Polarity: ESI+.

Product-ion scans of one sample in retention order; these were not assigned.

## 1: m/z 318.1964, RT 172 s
177.1120 23
167.0344 100
155.0986 15
147.0448 10
133.0851 53
124.0793 20
123.0406 12
111.0718 9
102.0671 22
89.0578 50

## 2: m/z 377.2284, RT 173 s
327.1969 17
248.1426 12
239.1503 14
183.1098 19
177.1097 27
145.0774 13
139.0868 13
133.0851 85
101.0627 19
89.0580 100

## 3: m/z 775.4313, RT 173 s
775.4284 100
773.4335 1
772.4825 2
771.4781 1
754.4498 1
453.2809 1
411.2107 1
367.2162 1
205.0795 1
151.0432 1

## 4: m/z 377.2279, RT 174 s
248.1429 15
221.1154 12
193.0837 25
190.1141 13
189.1121 100
177.0910 30
171.1018 91
133.0842 19
125.0953 24
89.0572 16

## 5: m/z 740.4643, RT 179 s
740.4663 100
724.4465 12
723.4409 16
409.2218 8
381.1855 9
221.1382 6
181.0485 5
177.1121 10
133.0847 30
89.0588 19

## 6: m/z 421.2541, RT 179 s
383.1452 19
265.1060 30
235.0973 32
217.0856 48
205.0852 100
173.0600 33
167.0676 30
145.0641 20
133.0852 43
89.0578 36

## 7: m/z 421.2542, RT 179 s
401.1579 49
265.1083 55
235.0945 41
217.0842 51
205.0863 95
177.1115 53
173.0578 61
167.0678 56
133.0849 100
89.0580 76

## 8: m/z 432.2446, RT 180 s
393.2097 22
377.2304 21
269.1453 22
261.0406 23
236.1413 24
225.1485 26
177.1123 56
166.0885 18
133.0842 60
89.0589 100

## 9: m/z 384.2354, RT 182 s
221.1403 15
199.1228 12
177.1130 41
155.0985 33
146.0923 13
133.0852 100
124.0788 11
102.0674 18
89.0583 76
80.0535 13

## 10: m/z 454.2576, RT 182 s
452.2323 15
451.2612 29
449.2370 15
443.2697 28
437.2356 22
189.1124 16
177.1108 39
133.0836 85
101.0594 19
89.0576 100

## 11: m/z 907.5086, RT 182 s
907.5087 100
903.5451 2
452.2366 1
377.1416 1
181.0505 2
177.1078 1
167.0697 1
134.0901 1
133.0873 2
89.0580 2

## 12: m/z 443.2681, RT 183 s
441.2318 24
371.2243 11
239.1436 12
214.1309 10
177.1108 21
165.0877 10
133.0850 100
101.0582 16
99.0456 12
89.0584 97

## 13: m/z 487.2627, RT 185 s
487.2618 100
485.2607 11
484.7576 31
484.2517 31
476.7680 7
476.2690 14
313.1725 4
291.1597 3
133.0868 6
89.0578 9

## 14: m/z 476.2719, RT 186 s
476.2708 21
459.2838 17
449.2341 20
393.2097 28
267.1583 18
221.1381 21
203.1038 20
177.1136 19
133.0837 100
89.0580 86

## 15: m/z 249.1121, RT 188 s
249.1131 100
218.0916 6
204.0787 8
201.0243 7
193.1203 9
171.0263 6
161.0936 10
159.0785 11
131.0878 12
109.1007 7

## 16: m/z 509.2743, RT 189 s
509.2749 99
507.2466 14
506.7730 23
506.2659 31
343.1050 18
325.0882 14
267.1526 10
182.0535 23
181.0493 100
89.0581 11

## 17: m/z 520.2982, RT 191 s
520.2945 29
518.2674 22
517.2579 34
295.1876 22
295.1559 49
281.1693 23
267.1576 29
177.1105 34
133.0873 100
89.0583 92

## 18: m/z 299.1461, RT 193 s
299.1464 100
297.1723 5
283.1535 6
279.1612 7
241.1449 5
183.1031 7
163.1107 5
158.0968 8
135.1136 5
81.0653 5

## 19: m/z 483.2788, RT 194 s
481.2755 56
481.2384 49
254.1426 31
210.1149 27
188.1041 60
177.1133 48
166.0897 44
144.0755 28
133.0868 87
89.0597 100

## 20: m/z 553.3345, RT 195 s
551.2899 36
550.2896 18
415.2531 13
339.1057 13
302.1920 11
221.1411 26
181.0489 21
177.1118 38
133.0848 100
89.0588 66

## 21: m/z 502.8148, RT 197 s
327.0883 29
281.1727 32
280.1536 23
249.1434 23
235.1292 23
199.1263 31
177.1128 36
144.0768 31
133.0857 47
89.0579 100

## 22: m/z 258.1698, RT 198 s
258.1707 55
240.1562 19
222.1493 9
156.1055 9
155.1072 100
119.0840 7
109.1001 10
104.0679 7
95.0842 22
86.0586 24

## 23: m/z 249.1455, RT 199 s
249.1468 100
176.1033 3
170.0765 3
166.0851 4
157.1111 3
151.0728 4
148.0320 4
146.0456 3
144.0298 3
121.1047 4

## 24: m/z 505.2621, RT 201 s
505.2612 100
503.2499 6
503.2162 3
503.1776 3
485.2250 3
279.1544 5
277.1407 3
249.1431 4
183.0996 3
173.1300 2

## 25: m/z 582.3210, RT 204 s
582.3232 100
580.3413 13
579.8425 11
579.3193 28
571.3385 10
209.0812 15
185.0785 10
184.0728 72
133.0845 13
89.0605 9

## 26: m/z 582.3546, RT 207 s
582.3555 86
580.3503 37
580.2971 47
579.3492 48
579.3020 82
221.1397 40
184.0734 50
177.1136 57
133.0860 95
89.0586 100

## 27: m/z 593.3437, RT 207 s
379.1883 27
349.1774 38
307.1689 100
283.1723 40
259.0847 25
173.0564 27
133.0834 26
131.0484 23
107.0480 36
89.0582 25

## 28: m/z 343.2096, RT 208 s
307.1847 61
181.0474 63
155.1028 59
153.0890 65
149.0948 59
137.0601 66
125.0958 100
121.1010 63
107.0831 58
85.0304 72

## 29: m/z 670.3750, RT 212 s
670.3757 100
668.3988 13
667.8933 9
667.3859 7
667.3571 7
497.1927 5
495.2294 6
254.1450 7
184.0706 7
133.0857 7

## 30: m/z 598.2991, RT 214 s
598.3001 60
596.3375 4
595.3472 8
185.0718 6
184.0731 100
124.9992 3
